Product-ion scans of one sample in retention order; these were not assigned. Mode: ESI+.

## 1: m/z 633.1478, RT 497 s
135.0808	11
167.1043	12
225.0626	24
226.9473	11
242.8624	14
266.9991	12
357.0671	20
493.4244	35
521.9424	11
633.1472	100

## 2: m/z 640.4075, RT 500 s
145.0927	50
171.0165	100
283.2654	51
284.8407	55
345.1324	41
447.2969	43
455.4093	64
477.3027	55
529.3677	45
637.1332	55

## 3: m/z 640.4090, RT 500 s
155.0188	22
166.1209	21
219.9198	20
245.0397	17
246.8600	17
285.2848	17
308.1737	19
617.4346	19
618.4020	26
640.4059	100

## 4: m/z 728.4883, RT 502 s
117.0874	17
151.1154	18
184.8827	18
238.9628	21
275.1677	21
483.1465	22
487.3445	18
519.1844	21
561.3627	20
728.4930	100

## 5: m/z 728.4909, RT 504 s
175.1308	11
186.1242	9
233.1728	10
268.0145	9
277.0549	12
395.2298	11
403.2174	12
417.1675	9
590.2555	13
728.4969	100

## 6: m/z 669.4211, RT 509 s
138.0537	16
285.2366	12
285.8145	26
327.0230	13
332.1424	12
335.1707	17
355.0727	12
622.0283	100
623.0280	20
646.9406	11

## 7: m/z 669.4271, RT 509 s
123.0734	10
135.0667	12
190.8969	9
240.8872	11
284.8092	10
383.0762	9
475.6678	10
498.2752	10
622.0325	100
669.4266	53

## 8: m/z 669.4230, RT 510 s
140.0664	13
171.1049	12
304.2043	11
315.9869	12
454.9186	17
458.6791	13
489.0726	12
622.0225	100
624.0034	11
669.4321	35

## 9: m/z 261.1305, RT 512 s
160.0766	12
167.8602	8
172.0890	6
182.0863	11
184.0991	10
202.1053	7
205.0742	4
219.0876	10
232.8596	7
261.1294	100

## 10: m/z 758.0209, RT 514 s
175.1320	47
210.9001	39
219.1107	52
264.8622	42
327.2124	44
454.9326	48
503.2337	41
586.4555	49
591.4644	50
758.0251	100

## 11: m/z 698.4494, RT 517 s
184.8888	15
227.1277	21
303.8232	18
344.7775	16
382.9802	23
392.1636	17
397.2263	24
533.1071	16
661.8494	19
698.4432	100

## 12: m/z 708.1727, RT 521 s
174.9070	7
209.0293	7
242.0429	9
281.0585	7
302.8314	6
305.0629	7
431.1096	6
535.4433	8
644.8664	6
708.1650	100

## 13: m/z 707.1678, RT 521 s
223.0669	5
225.0538	4
228.0454	4
285.0087	5
300.0586	4
342.0107	4
355.0637	7
356.0763	8
357.0667	8
707.1680	100

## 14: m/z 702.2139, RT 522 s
223.0642	61
266.9997	25
281.0496	22
285.0180	44
299.0611	44
341.0201	30
355.0673	100
356.0702	31
359.0268	54
371.1018	27

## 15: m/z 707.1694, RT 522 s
224.0653	4
283.0570	4
299.0607	5
355.0719	10
356.0703	5
358.0712	16
359.0338	4
371.1122	6
430.0892	4
707.1741	100

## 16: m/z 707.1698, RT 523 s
145.9147	11
150.0412	10
225.0440	15
226.0369	10
229.1565	12
263.1358	10
339.2733	11
355.0627	14
447.1929	12
707.1680	100

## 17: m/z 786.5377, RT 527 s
124.9955	17
230.0586	19
233.1603	16
284.8128	22
285.8199	14
331.7242	22
352.8010	15
615.2905	17
784.1740	18
786.5308	100

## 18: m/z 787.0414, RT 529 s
115.0770	13
176.1310	15
190.9035	29
255.1587	12
284.8124	28
338.9642	12
399.7338	11
448.7038	13
527.3768	20
787.0414	100

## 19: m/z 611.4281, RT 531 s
177.0533	99
197.0762	100
239.0489	92
241.0648	55
301.7745	47
326.8055	64
342.9204	52
523.1249	48
548.2762	55
607.3708	64

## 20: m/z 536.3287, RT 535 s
253.0435	100
254.0443	19
271.0545	14
282.2847	15
309.1064	55
310.1084	22
365.1675	52
366.1686	14
383.1730	12
408.7746	11

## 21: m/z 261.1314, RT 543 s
96.9143	8
106.1404	4
167.0592	14
201.1387	8
203.0528	11
243.1493	5
261.1299	100

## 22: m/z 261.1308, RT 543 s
120.0044	19
184.0986	7
204.1040	8
244.1697	9
261.1337	100

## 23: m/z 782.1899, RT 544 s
223.0626	11
226.0470	7
268.9985	7
269.1399	7
301.0743	8
341.0258	6
373.1095	6
379.1519	7
417.2378	7
782.1873	100

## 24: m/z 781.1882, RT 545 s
223.0626	4
283.0514	7
285.0072	5
299.0642	7
301.0548	5
355.0723	12
356.0746	13
357.0692	12
373.0987	5
781.1876	100

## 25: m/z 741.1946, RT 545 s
167.0539	27
239.0936	35
281.0519	75
282.0540	22
299.0602	100
326.9658	29
341.0182	45
355.0721	34
359.0247	23
415.0338	35

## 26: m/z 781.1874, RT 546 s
151.0474	8
281.0549	12
300.0605	25
341.0210	8
355.0717	17
356.0744	9
357.0696	17
360.9944	8
430.0895	9
781.1915	100

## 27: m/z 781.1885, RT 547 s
148.9817	9
165.0838	9
223.0612	20
283.0484	12
333.0115	9
373.1032	14
374.0947	9
587.6769	8
607.8186	9
781.1860	100

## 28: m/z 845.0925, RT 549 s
146.9066	63
150.0414	83
233.1633	65
273.9507	100
291.2165	85
419.0312	84
506.0157	60
511.1576	90
528.8612	75
725.3669	71

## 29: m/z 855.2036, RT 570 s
223.0658	14
225.0440	8
281.0521	7
299.0646	10
355.0736	24
356.0755	24
357.0707	20
358.0731	9
359.0309	16
855.2071	100

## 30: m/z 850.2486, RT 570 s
223.0629	18
281.0504	25
285.0117	17
299.0624	36
341.0193	19
355.0708	100
356.0686	33
359.0316	18
371.1039	25
372.1023	16

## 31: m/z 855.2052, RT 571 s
225.0501	13
285.0091	15
297.0810	11
299.0747	11
355.0721	33
356.0730	29
357.0698	20
358.0625	10
359.0288	15
855.2106	100

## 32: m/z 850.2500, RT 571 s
223.0583	21
299.0593	39
341.0157	19
355.0704	100
356.0735	36
357.0728	31
359.0196	23
371.1029	39
372.1017	21
429.0884	32

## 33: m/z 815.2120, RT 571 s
225.0399	40
239.0937	100
281.0539	42
299.0598	77
301.0598	28
355.0660	90
356.0670	42
357.0712	39
359.0160	39
415.0481	37

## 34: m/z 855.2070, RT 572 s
266.9933	18
287.0107	22
341.0247	19
355.0614	23
356.0679	32
357.0635	63
358.0782	27
359.0244	20
574.0670	21
855.2119	100

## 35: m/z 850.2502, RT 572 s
223.0611	23
267.0032	20
281.0529	24
285.0089	21
341.0123	23
355.0669	100
356.0699	49
357.0635	29
359.0252	30
372.0982	21

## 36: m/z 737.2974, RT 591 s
185.0770	10
210.1228	12
282.1367	10
355.1081	14
457.2706	13
568.1558	11
569.3824	100
569.4286	18
570.3964	12
735.4772	13

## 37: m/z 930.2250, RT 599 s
167.0549	17
223.0706	35
225.0422	15
299.0652	19
341.0128	19
355.0703	21
356.0721	22
357.0701	61
358.0669	22
930.2216	100

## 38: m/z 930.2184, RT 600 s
223.0648	23
299.0700	26
355.0670	33
356.0716	27
357.0685	46
371.1077	20
373.1136	24
431.0920	21
432.0859	23
930.2239	100

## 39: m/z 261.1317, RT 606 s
117.9630	64
126.1005	53
128.9682	64
137.9662	47
164.9522	51
195.8717	47
209.9048	62
220.1633	50
228.8896	75
230.8808	100

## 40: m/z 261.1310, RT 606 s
116.9741	7
175.9436	8
188.0845	5
192.1136	4
192.8729	8
210.8926	10
215.8846	6
230.8652	10
231.8539	5
261.1315	100

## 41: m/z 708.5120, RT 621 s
439.2040	24
495.2657	100
496.2699	19
551.3181	88
552.3312	28
553.3344	21
607.3951	50
608.3987	79
663.4539	44
664.5051	19

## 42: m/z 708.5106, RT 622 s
383.1317	17
439.1945	26
495.2657	100
496.2668	31
551.3283	70
552.3348	41
607.3889	59
608.3970	31
663.4562	39
664.4427	14

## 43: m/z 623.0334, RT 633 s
180.9759	13
264.9937	12
336.9890	13
455.9904	36
475.9909	23
477.9940	39
540.0088	88
558.0042	16
559.5237	14
623.0315	100

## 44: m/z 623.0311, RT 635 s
371.9632	26
415.9695	33
455.9880	48
457.9873	24
475.9916	68
477.9847	35
540.0016	100
542.0140	20
558.0118	30
623.0353	99

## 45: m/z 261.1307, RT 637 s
163.0653	9
170.9974	10
191.0128	12
218.1610	14
251.1801	15
261.1318	100

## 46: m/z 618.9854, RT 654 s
158.9661	97
172.9825	53
181.9587	62
213.0165	49
284.9485	52
291.9987	47
360.9839	46
480.9952	51
540.0070	100
616.6006	50

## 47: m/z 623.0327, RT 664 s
213.0169	42
268.9914	40
393.9637	48
476.0075	57
477.9875	81
540.0133	100
558.0318	61
620.3656	54
621.4282	51
623.0296	54

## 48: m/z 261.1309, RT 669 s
103.0427	21
175.1137	10
190.9705	19
215.8949	6
228.8956	11
261.1315	100

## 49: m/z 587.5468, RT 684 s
176.0692	7
217.1083	8
317.2059	7
318.0270	7
385.2285	8
399.0219	7
477.9537	8
558.0280	10
584.2547	7
587.5426	100

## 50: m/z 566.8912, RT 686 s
158.9612	52
189.0623	17
226.9554	26
281.3016	19
282.2816	100
287.0360	20
309.3324	19
310.3178	43
311.3094	19
436.9815	19

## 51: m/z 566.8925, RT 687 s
158.9697	25
226.9458	27
262.1171	26
282.2822	91
283.2800	21
310.3127	100
311.3149	30
327.3340	22
431.0572	16
564.3788	17

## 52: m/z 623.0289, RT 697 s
164.0285	30
266.9763	30
325.0374	33
393.9637	44
412.9897	36
455.9780	32
475.9899	40
540.0062	99
542.9784	33
623.0252	100

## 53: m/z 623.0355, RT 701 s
273.0707	27
287.1606	35
321.0665	27
393.9650	67
443.0956	33
475.9784	27
477.9954	60
540.0074	69
558.0221	40
623.0303	100

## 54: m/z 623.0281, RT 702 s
148.9719	28
280.9714	29
299.1269	40
320.0061	28
373.9688	41
393.9391	26
475.9931	67
540.0175	67
540.1081	26
558.0155	100

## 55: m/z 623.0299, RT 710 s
110.9802	40
147.0024	37
175.9534	39
393.9687	59
444.0593	36
475.9952	44
477.9765	56
540.0008	100
541.0154	38
623.0312	41

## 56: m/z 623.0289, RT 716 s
129.9911	20
247.9967	18
274.9371	20
327.3299	20
393.9709	29
413.9763	22
456.0025	21
540.0151	70
558.0188	34
623.0319	100

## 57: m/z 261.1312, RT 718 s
174.8593	6
175.0073	8
177.1367	11
199.1085	12
202.1031	10
219.1221	7
220.8745	5
230.8397	7
259.1101	10
261.1288	100

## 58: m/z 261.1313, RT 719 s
123.0429	6
186.0438	7
202.8575	9
234.9019	9
259.1782	10
261.1306	100

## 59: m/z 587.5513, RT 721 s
107.9652	14
172.0311	15
173.0750	17
216.9225	32
333.9275	18
380.9877	15
383.0042	14
409.1113	14
450.9483	16
587.5442	100

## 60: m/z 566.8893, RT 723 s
132.9881	14
158.9629	19
226.9520	100
233.1156	17
284.0216	11
292.9596	12
310.3098	10
368.1467	11
446.9527	12
498.9539	11

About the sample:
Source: Vibrio mediterranei
MS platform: maXis
Run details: treatment: monoculture; method: C18 reversed phase, ESI positive, maXis Q-TOF; setting: 28 °C; material: bacterial culture
Project: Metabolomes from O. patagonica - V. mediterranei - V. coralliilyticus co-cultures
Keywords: Coral, vibrio, Coral bleaching
